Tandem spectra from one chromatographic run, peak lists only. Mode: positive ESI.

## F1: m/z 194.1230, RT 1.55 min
peak_mz, Abund
81.0321, 65
84.9588, 39
90.9467, 66
97.9905, 61
100.9665, 70
107.0474, 778
117.8852, 53
120.0882, 66
132.9000, 72
132.9688, 47
134.0959, 63
135.0435, 999
149.1051, 110
154.0731, 80
162.0559, 66
178.9256, 70
188.9728, 82

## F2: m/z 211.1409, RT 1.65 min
peak_mz, Abund
82.9812, 102
84.9580, 999
86.0940, 170
90.9079, 135
98.0585, 180
116.9965, 107
125.9860, 202
130.0318, 105
134.9892, 95
138.1252, 185
144.9900, 92
148.8919, 145
154.0749, 390
165.9012, 95
165.9774, 117
181.1328, 115
192.0969, 132
211.1396, 307

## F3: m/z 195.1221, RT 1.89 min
peak_mz, Abund
79.0504, 130
84.9587, 121
87.9546, 61
89.9370, 65
91.0528, 105
105.0426, 92
107.0483, 924
116.9113, 78
134.9397, 65
135.0428, 999
138.0403, 86
142.9313, 77
148.9036, 63
154.0768, 67
164.9050, 63
168.9247, 75
170.9374, 73
182.9738, 96

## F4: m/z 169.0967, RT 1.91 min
peak_mz, Abund
81.9435, 79
84.9592, 999
102.9709, 125
118.9259, 48
121.9694, 168
126.9589, 67
132.9040, 98
134.9466, 101
134.9894, 115
139.1253, 93
142.9676, 122
149.0671, 79

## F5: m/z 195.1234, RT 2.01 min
peak_mz, Abund
98.0598, 182
99.0617, 108
107.0501, 999
115.9294, 97
118.9439, 95
124.9875, 119
125.0699, 108
131.9481, 195
135.0436, 614
136.0471, 145
138.9497, 111
138.9945, 95
150.9092, 103
151.0464, 97
154.0758, 137
168.9232, 92
177.0784, 90
178.8955, 105

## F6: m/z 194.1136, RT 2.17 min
peak_mz, Abund
84.9610, 193
90.9018, 68
98.0566, 87
107.0479, 510
107.9590, 51
109.0292, 68
119.9622, 55
135.0222, 74
135.0441, 999
151.9636, 53
152.9060, 58
160.9135, 41

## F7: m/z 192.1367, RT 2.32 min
peak_mz, Abund
80.9442, 64
101.9448, 62
102.9685, 62
103.0568, 71
105.0474, 88
105.0686, 363
106.0698, 70
107.0480, 462
108.0506, 106
118.0439, 64
118.0633, 61
118.9460, 99
128.0500, 50
135.0434, 999
136.9414, 53
138.0431, 93
143.0053, 67
178.0834, 70

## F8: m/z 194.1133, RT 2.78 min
peak_mz, Abund
91.9052, 68
107.0496, 999
108.0834, 73
118.0410, 75
133.0521, 46
135.0438, 660
136.0455, 167
137.0872, 75
141.9588, 55
150.9339, 92
157.9711, 55
167.0569, 68
168.9604, 78
170.9673, 70
176.0684, 78
180.0846, 92
186.9323, 85

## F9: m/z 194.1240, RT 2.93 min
peak_mz, Abund
84.9583, 73
89.0335, 68
98.0592, 68
102.9531, 88
105.0436, 68
105.0704, 70
107.0488, 395
108.0500, 106
114.9492, 42
120.0229, 62
132.9274, 75
135.0439, 999
136.0445, 77
139.0319, 73
164.9841, 60

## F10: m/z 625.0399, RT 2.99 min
peak_mz, Abund
289.9447, 12
331.9507, 15
353.9558, 17
393.9718, 28
413.9741, 18
415.9747, 18
455.9874, 26
475.9926, 41
477.9879, 77
478.9870, 13
540.0052, 148
541.0085, 19
558.0172, 53
622.0283, 999
623.0323, 164

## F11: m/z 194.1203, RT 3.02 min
peak_mz, Abund
84.9388, 57
85.9441, 51
101.9467, 46
105.0701, 127
107.0490, 647
109.9244, 49
115.9804, 45
119.9584, 43
122.0861, 70
128.9823, 58
134.9207, 55
135.0429, 999
136.0515, 40
136.9229, 30
137.0458, 45
188.9275, 43
190.1417, 53

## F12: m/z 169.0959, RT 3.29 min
peak_mz, Abund
80.0497, 48
81.9563, 51
84.9594, 999
85.9621, 60
102.0018, 101
102.9699, 117
111.0042, 90
122.0854, 76
126.9654, 90
141.0203, 67
141.0733, 55
165.0346, 67

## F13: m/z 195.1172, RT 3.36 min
peak_mz, Abund
107.0482, 802
115.9563, 81
120.0805, 54
122.0618, 85
124.1135, 81
127.0051, 62
133.9775, 116
135.0143, 74
135.0425, 999
136.0460, 228
138.9568, 70
158.9993, 93
161.0745, 58
162.0643, 62
166.9138, 120
174.9730, 66

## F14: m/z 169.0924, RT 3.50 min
peak_mz, Abund
79.0534, 94
81.0413, 101
82.0265, 52
82.9777, 90
84.9591, 999
102.9715, 188
104.9747, 72
110.9707, 74
126.0561, 149
139.0036, 94
142.0620, 96
142.9915, 96
153.0241, 77

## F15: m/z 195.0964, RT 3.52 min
peak_mz, Abund
83.9521, 73
91.0511, 83
98.0598, 62
107.0478, 578
124.0791, 86
124.1102, 114
134.0649, 101
135.0456, 999
136.0464, 222
136.9469, 63
141.1377, 71
142.9458, 60
154.9408, 130
162.0755, 68
176.0807, 68
177.0147, 62
177.0510, 73
183.0499, 65

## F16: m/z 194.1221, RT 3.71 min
peak_mz, Abund
80.9414, 69
97.9953, 65
105.0716, 134
107.0483, 629
109.9560, 54
113.9893, 61
116.0038, 74
134.0788, 55
135.0435, 999
136.0468, 148
137.0545, 96
137.0988, 55
150.9997, 49
163.0269, 98
169.1303, 55
175.0216, 55
191.0345, 88
192.0394, 71

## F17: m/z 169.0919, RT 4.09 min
peak_mz, Abund
84.9585, 999
108.0841, 93
121.9937, 144
124.9928, 89
130.0635, 61
150.9098, 55
153.0242, 101

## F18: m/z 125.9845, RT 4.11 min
peak_mz, Abund
83.0572, 73
84.0419, 40
84.9593, 999
95.0132, 119
99.9492, 91
124.0881, 127

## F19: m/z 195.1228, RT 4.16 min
peak_mz, Abund
84.9587, 76
91.0555, 89
92.9499, 106
98.0646, 121
100.0759, 108
106.9796, 138
107.0468, 568
108.0470, 76
116.9995, 68
124.1124, 42
132.9646, 70
135.0439, 999
136.0489, 123
144.9436, 81
146.0116, 85
158.9252, 64
168.9263, 83
174.9780, 148

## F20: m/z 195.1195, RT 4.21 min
peak_mz, Abund
84.9598, 107
91.0530, 126
97.9913, 50
98.9831, 84
99.9922, 69
107.0493, 330
108.0520, 59
113.9603, 54
126.0248, 59
130.0669, 77
134.9196, 69
135.0441, 999
136.0430, 53
147.0344, 63
153.0632, 50
154.0676, 90
165.0249, 48
188.9548, 57

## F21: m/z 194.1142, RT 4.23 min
peak_mz, Abund
82.0598, 48
83.9382, 56
84.9578, 37
85.9658, 73
98.0590, 79
107.0483, 815
108.0536, 44
110.0668, 72
130.8880, 70
134.0607, 104
135.0441, 999
135.0928, 53
136.0476, 141
178.9846, 53
181.0264, 56
194.1165, 153

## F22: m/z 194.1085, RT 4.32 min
peak_mz, Abund
80.9955, 87
98.9740, 45
100.9463, 44
102.0224, 144
106.9655, 101
107.0495, 504
107.9596, 85
108.0526, 95
115.9764, 63
119.0563, 61
133.0148, 61
135.0433, 999
135.0898, 77
136.0433, 57
160.9329, 81
161.9599, 103
191.0398, 65

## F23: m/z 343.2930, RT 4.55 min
peak_mz, Abund
84.9947, 106
158.9448, 93
165.1259, 75
179.9861, 62
204.0280, 71
225.9906, 85
232.9338, 100
236.9925, 62
240.2323, 999
241.2397, 210
260.9277, 77
268.8995, 91
280.9385, 69
282.1006, 104
289.1258, 93
297.9281, 71
302.9411, 89
336.8845, 104

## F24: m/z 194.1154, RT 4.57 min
peak_mz, Abund
84.9567, 67
91.0521, 91
103.0235, 65
107.0477, 797
124.0067, 65
135.0439, 999
135.0887, 95
136.0450, 53
149.9341, 49
155.0390, 89
181.9738, 67
194.1153, 188

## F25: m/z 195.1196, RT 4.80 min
peak_mz, Abund
84.9591, 160
91.0509, 80
98.0576, 147
105.0448, 69
107.0482, 670
109.0502, 100
114.9502, 80
132.9300, 76
135.0430, 999
136.9386, 89
136.9958, 82
137.1011, 80
137.9630, 106
158.0849, 71
158.9682, 95
162.9980, 60
169.1229, 45

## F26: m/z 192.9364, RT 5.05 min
peak_mz, Abund
90.9035, 127
90.9770, 80
107.0483, 345
108.0533, 92
108.9394, 66
109.0059, 62
126.9392, 62
135.0433, 999
135.0778, 74
135.1066, 60
136.0443, 68
152.0010, 90
178.1369, 82

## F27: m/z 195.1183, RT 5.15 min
peak_mz, Abund
84.9567, 68
91.0534, 122
97.9906, 119
107.0486, 807
108.0522, 171
110.9453, 107
117.9962, 62
121.0633, 70
135.0435, 999
135.0659, 72
136.9183, 60
138.0621, 47
141.1357, 62
146.9375, 84
149.0783, 82
150.9341, 72
183.0340, 70

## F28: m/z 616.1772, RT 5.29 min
peak_mz, Abund
102.9695, 420
107.9848, 500
118.0032, 500
274.9164, 480
308.1295, 450
392.0465, 470
413.9695, 509
455.9840, 400
457.9977, 490
475.9946, 649
499.0733, 400
532.1992, 500
540.0043, 999
557.1616, 679
558.0302, 480
558.2064, 440
614.2245, 420
616.1794, 989

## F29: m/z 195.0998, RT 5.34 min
peak_mz, Abund
77.0392, 87
84.9355, 69
84.9587, 106
99.9859, 53
107.0481, 408
108.0538, 118
135.0437, 999
136.0455, 292
136.9270, 80
136.9443, 40
141.0898, 60
155.9744, 58
156.9569, 75
169.9557, 64
179.0851, 44

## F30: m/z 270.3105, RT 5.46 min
peak_mz, Abund
83.9652, 31
84.9594, 58
102.0911, 30
102.1283, 125
114.9155, 31
115.0422, 38
126.0521, 28
133.0717, 33
160.9231, 44
162.0086, 32
184.2067, 191
186.1960, 27
186.2209, 999
187.0988, 33
187.2211, 129
188.2221, 33
209.0044, 47
210.9543, 35

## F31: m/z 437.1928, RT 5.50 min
peak_mz, Abund
90.9764, 96
162.9261, 60
174.9435, 89
185.9390, 57
196.8900, 64
242.9363, 50
262.8769, 53
268.0136, 119
296.9260, 49
298.9036, 104
306.8958, 81
325.0847, 61
325.3161, 90
332.3888, 107
352.9031, 35
361.8957, 52
394.8102, 57
437.1970, 999

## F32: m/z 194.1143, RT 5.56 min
peak_mz, Abund
77.0401, 87
95.0484, 293
98.0614, 89
105.0453, 157
107.0484, 793
108.0526, 133
114.9495, 77
121.0274, 193
122.0431, 80
124.0530, 84
135.0433, 999
136.0491, 180
136.9373, 67
138.0184, 82
167.0666, 71
174.1043, 77
174.9698, 77
176.0796, 93

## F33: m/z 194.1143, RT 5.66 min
peak_mz, Abund
84.9566, 51
98.0628, 65
107.0502, 268
108.0478, 112
118.9077, 112
130.9998, 51
135.0438, 999
136.0738, 60
140.9481, 70
154.0770, 96
160.9244, 74
164.9872, 61
175.1058, 65
188.9170, 49

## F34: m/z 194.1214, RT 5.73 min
peak_mz, Abund
98.0573, 56
107.0467, 256
117.0099, 69
135.0436, 999
136.0448, 155
148.1018, 67
160.9076, 75
172.9589, 90
173.0142, 62
174.1002, 69

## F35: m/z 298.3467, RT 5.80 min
peak_mz, Abund
102.1253, 86
107.0470, 102
109.1029, 112
140.9123, 81
155.9810, 122
158.9358, 91
162.1040, 112
181.0244, 105
186.2210, 558
187.2256, 198
205.9726, 88
213.9254, 91
214.9143, 112
234.9293, 86
245.1643, 86
247.0461, 100
252.9630, 88
298.3443, 999

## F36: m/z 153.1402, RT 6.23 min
peak_mz, Abund
82.0636, 103
85.0274, 110
98.0817, 78
110.0332, 87
111.0873, 161
123.0950, 108
153.1389, 999

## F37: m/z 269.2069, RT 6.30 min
peak_mz, Abund
108.0854, 753
109.0657, 376
175.1129, 376
184.2081, 999
187.1269, 652
188.9178, 434
203.0351, 478
234.0871, 333
243.0950, 434
250.1742, 478

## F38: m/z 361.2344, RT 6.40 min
peak_mz, Abund
90.9759, 370
91.0516, 160
97.0988, 112
109.1016, 109
118.9747, 79
158.9635, 446
204.0758, 71
213.0414, 94
226.9729, 152
232.0726, 84
251.2332, 71
256.0103, 96
268.3014, 279
314.1935, 165
315.1613, 89
319.1019, 127
359.2175, 99
361.2384, 999

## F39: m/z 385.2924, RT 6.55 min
peak_mz, Abund
90.0546, 60
91.0569, 46
123.0383, 44
149.0463, 140
184.0459, 43
184.8858, 66
185.8875, 44
206.9174, 62
207.0295, 293
220.0458, 61
223.0629, 496
225.0448, 544
267.0081, 44
281.0480, 84
299.0612, 241
300.0557, 94
383.2835, 102
385.2898, 999

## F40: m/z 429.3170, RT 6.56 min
peak_mz, Abund
90.9765, 192
158.9622, 136
219.0921, 30
224.8818, 29
226.9489, 114
228.2269, 42
237.0177, 52
251.2394, 39
322.1061, 22
324.3283, 34
394.6851, 25
424.9998, 22
427.0590, 21
427.3126, 47
429.3172, 999

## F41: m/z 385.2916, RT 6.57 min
peak_mz, Abund
85.0868, 46
139.0023, 49
149.0421, 38
167.0597, 57
181.0285, 52
184.8901, 269
207.0309, 109
209.0104, 46
209.0974, 71
223.0625, 106
225.0418, 401
281.0490, 109
281.2009, 53
283.1286, 44
299.0598, 194
342.1761, 50
343.1376, 41
385.2923, 999

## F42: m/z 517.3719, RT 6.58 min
peak_mz, Abund
126.0977, 41
128.9514, 80
129.0510, 92
131.0041, 63
138.9749, 78
191.0306, 49
201.0080, 69
216.0935, 63
226.9541, 50
259.1767, 58
311.1344, 50
354.8452, 61
449.3039, 52
515.2805, 63
515.3759, 102
517.3690, 999

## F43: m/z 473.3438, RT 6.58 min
peak_mz, Abund
90.9769, 46
116.9886, 46
132.9856, 34
178.1628, 41
200.9479, 215
227.1971, 44
237.9457, 39
242.2466, 40
249.1427, 32
288.1158, 28
302.1410, 43
317.0165, 44
335.1823, 43
337.2363, 47
356.8217, 27
375.1068, 47
415.3033, 36
473.3415, 999

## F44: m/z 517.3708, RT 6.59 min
peak_mz, Abund
90.9757, 99
101.0660, 108
141.0570, 106
158.9574, 76
189.1251, 92
226.9495, 69
241.2683, 76
252.8775, 110
257.2647, 83
264.9309, 108
276.2795, 80
284.2676, 113
314.1997, 85
327.3437, 73
352.1892, 83
359.1688, 90
515.3118, 94
517.3757, 999

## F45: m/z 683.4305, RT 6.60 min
peak_mz, Abund
90.9770, 204
191.0771, 95
202.9650, 102
206.0256, 97
208.8878, 97
242.9420, 109
275.1640, 85
281.1993, 88
323.9110, 97
369.2104, 93
404.2607, 119
411.0999, 88
547.2103, 90
550.8278, 119
634.8027, 95
638.1074, 93
681.3917, 93
683.4331, 999

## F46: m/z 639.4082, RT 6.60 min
peak_mz, Abund
111.0440, 69
140.0631, 64
158.9631, 152
174.9522, 64
186.1024, 71
200.9514, 96
230.9618, 125
239.0723, 58
320.9423, 64
336.9263, 79
355.0280, 81
371.9461, 75
391.1971, 60
395.2639, 60
455.2193, 71
459.8679, 58
498.3889, 66
639.4043, 999

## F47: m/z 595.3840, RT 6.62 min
peak_mz, Abund
106.9631, 59
128.9526, 58
155.0745, 72
158.9620, 51
184.8872, 367
200.9504, 59
213.0567, 78
254.8656, 68
258.8246, 61
293.0768, 58
326.8961, 77
356.0244, 54
446.0935, 70
455.1628, 57
458.8256, 65
501.1323, 72
545.2976, 58
595.3870, 999

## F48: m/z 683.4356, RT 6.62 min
peak_mz, Abund
91.9714, 95
158.9652, 69
170.0311, 80
217.0056, 51
315.1694, 43
345.2375, 112
364.8927, 51
366.8643, 42
389.2159, 56
434.8842, 42
500.1384, 48
521.1501, 59
551.1705, 91
555.1083, 53
575.9530, 55
680.0198, 63
680.4348, 63
683.4377, 999

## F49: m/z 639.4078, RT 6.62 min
peak_mz, Abund
128.9556, 105
162.9076, 77
180.8987, 82
184.8837, 54
200.9542, 167
248.1169, 75
267.0855, 54
307.2253, 79
310.8345, 77
333.0902, 79
344.9636, 94
378.9139, 54
435.0321, 67
438.7782, 77
553.3015, 84
580.8774, 86
619.1755, 65
639.4091, 999

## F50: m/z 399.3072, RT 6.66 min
peak_mz, Abund
90.9778, 77
167.9464, 59
179.1022, 44
179.8637, 66
184.8932, 61
192.9369, 40
227.1325, 68
242.9752, 56
244.9092, 61
300.7986, 49
309.2280, 44
320.2044, 66
357.1646, 84
358.1457, 65
383.2295, 56
397.2413, 49
397.2863, 135
399.3097, 999

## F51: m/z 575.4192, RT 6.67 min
peak_mz, Abund
158.9643, 49
174.9485, 47
182.8951, 114
184.8878, 90
199.1447, 53
224.8800, 56
227.9577, 38
291.1516, 56
311.2886, 42
347.7885, 55
388.8148, 49
417.2375, 44
419.3246, 53
426.9574, 38
437.2387, 53
462.9337, 33
573.4052, 145
575.4166, 999

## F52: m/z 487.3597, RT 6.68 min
peak_mz, Abund
90.9762, 86
168.9708, 30
184.8882, 44
200.2006, 133
219.2115, 38
228.2271, 59
229.2307, 62
256.2649, 28
283.2622, 123
311.2863, 41
312.2617, 34
389.3371, 33
401.2647, 42
418.0262, 27
484.4700, 40
484.7693, 28
485.4772, 96
487.3606, 999

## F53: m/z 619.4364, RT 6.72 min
peak_mz, Abund
99.9948, 60
185.9469, 63
267.9404, 58
269.9390, 65
329.9557, 106
333.9470, 99
353.9541, 68
393.9670, 155
413.9826, 204
415.9746, 173
455.9895, 167
475.9916, 68
477.9937, 278
540.0042, 999
541.0051, 101
557.1608, 79
558.0129, 313
619.4376, 538

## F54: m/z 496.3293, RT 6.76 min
peak_mz, Abund
83.0608, 115
90.9763, 492
127.0739, 128
128.9546, 107
158.9621, 697
226.8768, 81
226.9514, 999
227.9582, 69
252.8712, 67
283.2686, 115
361.2287, 71
384.7723, 79
449.3609, 79
482.3727, 75
493.2354, 97
493.2852, 118
494.2332, 162
496.3265, 407

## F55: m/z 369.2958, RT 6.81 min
peak_mz, Abund
109.0627, 129
128.9534, 95
149.1337, 180
152.0800, 146
184.8857, 180
196.2466, 183
252.8739, 91
268.2654, 105
268.9717, 105
283.2541, 132
285.0120, 163
304.9799, 85
311.1479, 95
324.3180, 108
367.0364, 139
367.2263, 146
367.2739, 108
369.2942, 999

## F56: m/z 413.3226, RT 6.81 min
peak_mz, Abund
107.9631, 163
184.1122, 98
218.9740, 108
237.0433, 124
279.2496, 52
345.2354, 70
369.1461, 114
372.1647, 52
393.2421, 134
411.1702, 70
411.3024, 199
413.3250, 999

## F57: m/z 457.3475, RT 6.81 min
peak_mz, Abund
128.9492, 62
133.1028, 60
181.1024, 57
184.8900, 381
184.9807, 140
185.8918, 227
211.0333, 92
222.0752, 77
252.8843, 209
255.1734, 90
260.0432, 92
369.1429, 50
397.1974, 95
437.2105, 70
454.4929, 102
457.3491, 999

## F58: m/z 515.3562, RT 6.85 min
peak_mz, Abund
88.0776, 58
102.0900, 98
226.9509, 64
228.2316, 150
229.2408, 86
256.2639, 999
257.2660, 195
262.8738, 47
275.2757, 49
283.2628, 875
284.2687, 394
286.2638, 62
311.2935, 118
312.2947, 81
313.3366, 51
512.5031, 260
513.5118, 231
515.3580, 62

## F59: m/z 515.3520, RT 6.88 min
peak_mz, Abund
88.0742, 61
102.0874, 65
128.9540, 154
184.8867, 107
229.2406, 70
256.2658, 863
257.2641, 151
258.2718, 110
283.2611, 999
284.2720, 153
285.2589, 61
286.1783, 58
311.2966, 86
512.3422, 92
512.4999, 454
513.3364, 58
513.5049, 218
515.3524, 433

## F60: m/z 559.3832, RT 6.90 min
peak_mz, Abund
80.9454, 113
90.9758, 186
125.1327, 104
128.9504, 84
185.8869, 71
200.9529, 73
218.9190, 69
256.2597, 128
312.8745, 69
314.1638, 74
322.9653, 73
359.1062, 65
467.3873, 89
490.2743, 73
495.2606, 110
501.4673, 78
557.3630, 69
559.3812, 999

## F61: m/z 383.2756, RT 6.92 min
peak_mz, Abund
123.0406, 93
180.0756, 91
184.8889, 56
185.1350, 63
294.1111, 89
365.3415, 103
383.2765, 999

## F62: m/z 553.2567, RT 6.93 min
peak_mz, Abund
83.0564, 42
90.9728, 44
216.9237, 47
226.9482, 62
256.2592, 37
265.1757, 34
267.9926, 34
277.1325, 37
298.3484, 40
305.1056, 35
403.1899, 43
419.1797, 70
457.2253, 43
494.3092, 37
550.6235, 242
551.3889, 59
551.6345, 231
553.2552, 999

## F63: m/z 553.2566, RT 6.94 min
peak_mz, Abund
121.1005, 77
158.9638, 117
184.8937, 132
216.9216, 161
226.9492, 165
251.1153, 92
255.1003, 75
256.2609, 75
283.2531, 73
284.8178, 81
307.1467, 77
353.2784, 84
418.9866, 73
516.1179, 109
535.1199, 92
550.6213, 527
551.6324, 245
553.2570, 999

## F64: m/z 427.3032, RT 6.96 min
peak_mz, Abund
85.0396, 58
90.9759, 999
158.9665, 394
167.1004, 115
184.8871, 55
185.8886, 71
205.0630, 47
225.0718, 51
226.9561, 277
278.9514, 58
301.1365, 152
302.1465, 52
307.3235, 119
359.1511, 63
369.1857, 52
425.2174, 85
425.2830, 471
427.3025, 604

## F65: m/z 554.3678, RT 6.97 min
peak_mz, Abund
106.9657, 102
158.9630, 191
176.0292, 86
184.8863, 83
223.0926, 81
226.9524, 91
319.2249, 81
333.2341, 81
347.2348, 74
359.2081, 79
474.3374, 143
485.1933, 91
487.1026, 93
507.1295, 117
538.1915, 79
551.6290, 217
552.6479, 122
554.3696, 999

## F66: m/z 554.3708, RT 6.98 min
peak_mz, Abund
80.9460, 97
95.0849, 92
142.0702, 100
200.9473, 155
212.9407, 118
221.1089, 110
252.9649, 102
270.2421, 155
276.9460, 105
363.1810, 105
389.1793, 102
396.2195, 129
549.7374, 126
551.3883, 139
551.6458, 191
552.3799, 100
552.6398, 100
554.3776, 999

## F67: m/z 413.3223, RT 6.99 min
peak_mz, Abund
82.9426, 97
130.0490, 70
140.0654, 53
208.9432, 58
244.8872, 76
273.2540, 63
275.0475, 109
276.0753, 123
343.1257, 88
346.9660, 95
375.0874, 95
378.2827, 67
396.2399, 53
413.3209, 999

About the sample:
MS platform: maXis
Study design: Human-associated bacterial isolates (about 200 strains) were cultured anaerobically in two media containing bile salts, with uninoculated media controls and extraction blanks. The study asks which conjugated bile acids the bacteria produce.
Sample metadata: method: polar C18 reverse phase, positive ESI, maXis Q-ToF; run type: blank
Dataset: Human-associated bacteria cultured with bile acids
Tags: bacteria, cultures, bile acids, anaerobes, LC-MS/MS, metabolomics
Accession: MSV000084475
